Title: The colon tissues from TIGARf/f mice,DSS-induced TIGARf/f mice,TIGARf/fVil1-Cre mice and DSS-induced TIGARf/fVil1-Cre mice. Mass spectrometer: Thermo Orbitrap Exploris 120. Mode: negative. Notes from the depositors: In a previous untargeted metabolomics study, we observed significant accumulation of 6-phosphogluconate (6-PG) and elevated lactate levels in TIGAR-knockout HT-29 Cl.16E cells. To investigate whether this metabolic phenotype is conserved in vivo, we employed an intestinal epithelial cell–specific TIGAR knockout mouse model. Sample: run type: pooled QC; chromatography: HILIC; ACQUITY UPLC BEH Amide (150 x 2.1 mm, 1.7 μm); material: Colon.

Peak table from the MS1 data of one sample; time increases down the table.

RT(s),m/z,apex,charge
199,163.8403,6.2e5,-
199,85.0043,1.3e6,-
199,190.8593,1.1e6,-
199,257.0779,4.6e5,1
200,121.9441,3.1e5,-
200,476.2781,2.6e5,-
200,249.0880,2.5e5,-
201,112.0405,2.8e5,-
201,197.9302,1.7e5,-
201,196.0112,1.5e5,-
201,225.9267,1.2e6,1
201,119.9470,8.3e5,-
201,202.0722,7.6e5,1
201,222.9521,6.7e5,-
201,249.8918,2.4e5,-
202,245.9032,3.1e5,-
202,162.8425,1.7e5,-
202,305.0230,2.2e5,-
202,182.9301,1.8e5,-
202,189.8615,4.4e5,-
202,220.8731,3.6e5,-
202,191.8581,3.5e5,-
202,195.9333,4.4e5,-
203,85.0043,1.2e6,-
203,218.8765,9.8e5,-
203,247.8923,8.7e5,-
203,231.9439,2.1e5,-
203,127.9989,2.1e5,-
203,112.9856,6.6e5,-
203,198.9084,1.7e5,-
203,170.8874,2.2e5,-
205,266.9154,4.9e5,-
205,197.9064,3.2e5,-
205,268.9108,2.0e5,-
205,85.0043,1.3e6,-
205,246.8950,2.9e5,-
207,116.9293,3.3e5,-
209,161.0092,1.8e5,-
210,124.0404,2.4e5,-
212,129.0558,3.6e5,-
212,154.0510,3.6e5,-
213,287.0967,4.2e5,-
213,115.0401,3.8e5,-
213,134.8947,3.0e5,-
213,305.1072,2.4e5,1
213,408.1143,3.2e5,1
213,169.8341,1.2e6,-
213,124.0404,3.0e5,-
213,123.9021,3.6e5,-
214,226.0721,3.7e5,-
214,303.2330,4.5e5,1
215,176.8260,5.1e5,-
215,93.0207,2.6e5,-
215,234.9143,1.9e5,-
215,281.2486,1.2e6,1
216,123.9021,5.2e5,-
216,178.8153,1.6e5,-
216,223.7983,7.0e5,1
216,221.8005,4.2e5,-
216,555.2725,3.5e5,1
217,191.0826,3.2e5,1
217,123.9021,5.3e5,-
217,279.2329,7.3e5,1
217,556.3042,2.4e5,1
217,155.8742,1.7e5,-
217,115.9990,1.5e5,-
217,85.0043,1.2e6,-
217,112.9856,9.6e5,-
217,418.0963,8.5e5,1
217,124.9715,2.9e5,-
217,278.0782,2.1e5,-
217,204.1241,2.1e5,-
217,421.1097,1.7e5,-
217,425.1044,1.7e5,-
218,458.3485,1.5e5,1
218,552.2731,6.4e5,1
219,509.2882,1.7e5,1
219,266.9153,2.0e5,-
219,761.5809,2.0e5,-
219,246.8951,1.6e5,-
219,247.8923,5.0e5,-
219,253.2173,3.5e5,1
219,530.2879,1.8e5,1
220,244.8970,3.9e5,-
220,759.5659,1.8e5,1
220,216.8804,1.2e6,-
220,506.2887,5.2e5,1
220,210.9499,3.0e5,-
220,173.8822,1.6e5,-
220,171.8853,5.0e5,-
220,507.2721,1.8e5,1
221,407.2798,7.6e5,1
221,467.3011,4.2e5,1
221,211.9467,3.3e5,-
221,198.9037,2.2e5,-
221,195.8552,1.2e6,-
221,190.8593,8.2e5,-
221,218.8765,7.7e5,-
221,144.8664,6.7e5,-
221,217.8782,3.9e5,-
221,214.7831,2.6e5,-
221,191.8581,2.3e5,-
221,165.8374,5.9e5,-
221,192.8563,5.5e5,-
221,483.2727,4.5e5,1
221,201.8478,4.3e5,-
221,216.7806,2.3e5,-
221,220.8731,2.2e5,1
221,176.8260,5.9e5,-
221,163.8403,5.7e5,-
221,146.8635,4.5e5,-
221,189.8615,2.8e5,-
221,219.8754,1.7e5,-
222,227.2016,5.6e5,1
223,134.0472,6.7e5,-
223,111.0200,6.4e5,-
223,225.1860,1.6e5,1
223,325.0652,6.2e5,1
223,110.0248,5.4e5,1
223,153.0306,2.6e5,-
223,152.0353,2.3e5,1
223,367.0448,2.1e5,-
223,328.0398,1.9e5,-
223,111.0200,7.3e5,-
223,94.9808,4.6e5,-
223,189.0669,4.2e5,1
223,357.0545,2.2e5,-
223,79.9573,2.1e5,-
223,347.0471,1.5e5,-
224,112.0516,8.0e5,-
224,329.0852,1.7e5,-
224,326.1107,1.2e6,1
225,302.0661,1.2e6,1
225,112.0517,9.6e5,1
225,82.2765,2.9e5,-
225,428.0865,6.0e5,-
225,81.9469,3.6e5,-
226,93.0207,2.7e5,-
226,171.8311,8.6e5,-
226,721.5058,7.6e5,-
226,825.4707,3.0e5,1
226,173.8285,1.8e5,-
227,123.9021,5.5e5,-
227,565.3622,5.4e5,1
227,677.4951,4.0e5,1
227,82.0586,2.9e5,-
227,203.0872,2.6e5,-
227,757.4222,2.4e5,1
227,819.5232,1.9e5,-
227,508.3406,1.8e5,-
227,763.5090,1.6e5,1
227,82.3891,9.8e5,-
227,81.9471,7.9e5,-
227,79.3869,7.0e5,-
227,79.4973,4.7e5,-
227,602.3462,4.0e5,1
227,585.3527,2.4e5,1
227,664.3810,2.2e5,1
227,558.3335,1.8e5,-
227,722.5089,2.0e5,-
227,199.1704,2.0e5,-
227,82.5005,2.0e5,-
227,79.6088,2.0e5,-
227,538.3518,5.8e5,1
227,94.9808,4.5e5,-
227,723.5028,2.7e5,1
227,798.4500,1.9e5,-
227,636.4243,1.8e5,-
227,791.4891,1.6e5,1
228,580.3621,9.0e5,1
228,795.4331,1.6e5,-
228,813.5352,3.8e5,1
228,658.3949,2.0e5,1
228,315.0023,1.6e5,-
228,112.9856,1.1e6,-
228,293.0517,3.8e5,-
228,121.9441,1.8e5,-
228,232.9993,1.6e5,-
229,220.0088,5.3e5,1
229,119.9470,5.0e5,-
229,207.9533,3.3e5,-
229,92.0254,2.7e5,-
229,610.4086,2.3e5,-
229,192.9899,2.1e5,-
229,217.0341,2.1e5,-
229,293.0205,1.6e5,-
229,250.9717,1.5e5,-
229,136.8917,1.7e5,-
229,578.3463,1.1e6,1
229,101.0244,1.5e5,-
230,480.3092,4.8e5,-
230,608.3934,4.4e5,1
230,557.3208,4.3e5,-
230,530.3018,3.2e5,1
230,405.2641,2.0e5,1
230,174.8288,1.0e6,-
230,112.9857,9.3e5,-
230,537.3309,6.7e5,-
230,197.8521,5.4e5,-
230,195.8552,4.6e5,-
